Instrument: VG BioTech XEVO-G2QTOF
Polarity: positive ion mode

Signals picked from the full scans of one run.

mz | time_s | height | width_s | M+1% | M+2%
454.296 | 588 | 3.3e2 | 1 | - | -
102.035 | 588 | 1.2e2 | 1 | - | -
279.233 | 588 | 2.0e2 | 1 | - | -
281.245 | 588 | 1.8e2 | 2 | - | -
128.106 | 588 | 1.6e2 | 5 | - | -
149.934 | 588 | 1.2e2 | 3 | - | -
496.329 | 589 | 3.3e2 | 2 | - | -
497.338 | 589 | 2.0e2 | 1 | - | -
156.992 | 589 | 2.9e2 | 1 | - | -
153.127 | 589 | 1.3e2 | 2 | - | -
132.530 | 589 | 1.3e2 | 2 | - | -
163.038 | 590 | 2.8e2 | 1 | - | -
141.980 | 590 | 1.9e2 | 2 | - | -
160.982 | 590 | 1.8e2 | 2 | - | -
297.245 | 590 | 1.1e2 | 3 | - | -
149.929 | 590 | 1.7e2 | 2 | - | -
140.995 | 591 | 2.4e2 | 5 | - | -
223.985 | 591 | 1.9e2 | 2 | - | -
188.982 | 591 | 1.3e2 | 2 | - | -
283.259 | 591 | 1.1e2 | 3 | - | -
190.956 | 591 | 1.6e2 | 6 | - | -
335.193 | 591 | 1.4e2 | 2 | - | -
114.016 | 591 | 1.2e2 | 3 | - | -
91.507 | 592 | 1.5e2 | 1 | - | -
449.107 | 592 | 1.2e2 | 2 | - | -
141.987 | 592 | 1.5e2 | 2 | - | -
148.058 | 592 | 2.2e2 | 2 | - | -
130.050 | 592 | 1.9e2 | 3 | - | -
281.249 | 592 | 1.5e2 | 2 | - | -
188.962 | 592 | 1.1e2 | 6 | - | -
110.019 | 593 | 2.2e2 | 7 | - | -
131.534 | 593 | 2.5e2 | 2 | - | -
522.357 | 593 | 1.7e2 | 2 | - | -
112.518 | 593 | 3.8e2 | 5 | - | -
497.339 | 593 | 1.9e2 | 1 | - | -
94.046 | 593 | 1.6e2 | 3 | - | -
381.074 | 593 | 1.3e2 | 2 | - | -
143.955 | 593 | 1.2e2 | 1 | - | -
158.960 | 594 | 2.7e2 | 2 | - | -
139.991 | 594 | 2.5e2 | 1 | - | -
182.963 | 594 | 1.9e2 | 2 | - | -
284.910 | 594 | 1.8e2 | 3 | - | -
147.931 | 594 | 1.5e2 | 5 | - | -
188.956 | 594 | 1.4e2 | 2 | - | -
224.165 | 594 | 1.1e2 | 2 | - | -
355.099 | 594 | 1.1e2 | 2 | - | -
141.983 | 594 | 2.6e2 | 3 | - | -
284.906 | 594 | 2.4e2 | 1 | - | -
130.048 | 595 | 1.8e2 | 2 | - | -
279.241 | 595 | 1.7e2 | 1 | - | -
281.244 | 595 | 1.6e2 | 2 | - | -
153.125 | 595 | 1.2e2 | 4 | - | -
113.017 | 595 | 2.8e2 | 7 | - | -
381.079 | 595 | 1.6e2 | 3 | - | -
90.504 | 596 | 3.8e2 | 9 | - | -
496.331 | 596 | 1.8e2 | 2 | - | -
132.530 | 596 | 1.1e2 | 12 | - | -
153.132 | 596 | 1.1e2 | 5 | - | -
223.986 | 596 | 3.4e2 | 3 | - | -
335.199 | 596 | 1.6e2 | 3 | - | -
281.250 | 597 | 1.9e2 | 5 | - | -
131.530 | 597 | 1.2e2 | 3 | - | -
171.149 | 598 | 1.8e2 | 3 | - | -
112.520 | 598 | 3.0e2 | 3 | - | -
158.959 | 598 | 2.2e2 | 1 | - | -
255.233 | 599 | 2.9e2 | 4 | - | -
156.991 | 599 | 1.8e2 | 5 | - | -
279.234 | 599 | 1.7e2 | 2 | - | -
281.240 | 599 | 1.2e2 | 5 | - | -
284.908 | 599 | 2.0e2 | 2 | - | -
182.958 | 599 | 1.8e2 | 2 | - | -
224.165 | 599 | 1.4e2 | 1 | - | -
160.986 | 599 | 1.1e2 | 3 | - | -
355.102 | 599 | 1.6e2 | 1 | - | -
151.032 | 599 | 1.1e2 | 3 | - | -
283.268 | 600 | 1.8e2 | 3 | - | -
381.082 | 600 | 1.3e2 | 1 | - | -
188.957 | 600 | 1.8e2 | 4 | - | -
147.930 | 600 | 1.3e2 | 1 | - | -
140.993 | 600 | 1.6e2 | 3 | - | -
158.958 | 600 | 1.3e2 | 1 | - | -
142.988 | 601 | 1.3e2 | 2 | - | -
335.196 | 601 | 1.8e2 | 1 | - | -
110.021 | 601 | 1.5e2 | 2 | - | -
91.507 | 601 | 1.8e2 | 1 | - | -
284.912 | 601 | 2.5e2 | 1 | - | -
101.071 | 602 | 1.8e2 | 2 | - | -
297.239 | 602 | 1.3e2 | 1 | - | -
186.981 | 602 | 4.1e2 | 7 | - | -
113.018 | 602 | 2.7e2 | 1 | - | -
223.994 | 602 | 1.6e2 | 2 | - | -
94.045 | 602 | 2.2e2 | 4 | - | -
205.086 | 602 | 1.1e2 | 4 | - | -
223.984 | 602 | 1.2e2 | 1 | - | -
251.139 | 602 | 1.6e2 | 6 | - | -
188.961 | 603 | 1.8e2 | 1 | - | -
126.972 | 603 | 1.3e2 | 3 | - | -
143.130 | 603 | 1.1e2 | 2 | - | -
91.501 | 603 | 2.6e2 | 2 | - | -
109.520 | 603 | 1.8e2 | 2 | - | -
